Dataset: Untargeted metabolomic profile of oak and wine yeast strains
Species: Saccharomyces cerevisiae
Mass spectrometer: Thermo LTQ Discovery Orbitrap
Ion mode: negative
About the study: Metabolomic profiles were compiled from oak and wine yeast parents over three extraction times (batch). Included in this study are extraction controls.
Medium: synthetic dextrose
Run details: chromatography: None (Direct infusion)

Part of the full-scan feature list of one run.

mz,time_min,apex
163.829,0.37,6.6e4
196.962,0.37,6.2e4
72.823,0.37,4.4e4
87.292,0.37,3.4e4
357.000,0.37,3.3e4
655.399,0.38,2.3e5
326.619,0.38,2.1e5
163.867,0.38,7.9e4
195.646,0.38,6.0e4
173.105,0.38,5.6e4
276.853,0.38,4.1e4
655.968,0.39,3.1e5
656.017,0.39,2.1e5
656.057,0.39,1.8e5
336.817,0.39,9.2e4
72.894,0.39,5.8e4
163.988,0.39,3.6e4
655.560,0.39,5.3e5
656.040,0.39,1.5e5
115.017,0.39,1.5e5
198.905,0.39,1.4e5
220.887,0.39,1.3e5
163.884,0.39,1.2e5
163.912,0.39,8.8e4
116.960,0.39,7.8e4
72.839,0.39,5.5e4
157.124,0.39,4.5e4
655.705,0.40,4.2e5
655.608,0.40,3.6e5
163.862,0.40,1.0e5
72.833,0.40,8.0e4
72.837,0.40,6.1e4
99.009,0.40,4.7e4
72.829,0.40,4.7e4
655.845,0.41,3.6e5
656.142,0.41,1.3e5
656.333,0.41,5.1e4
655.795,0.42,3.9e5
163.929,0.42,8.2e4
238.859,0.42,7.4e4
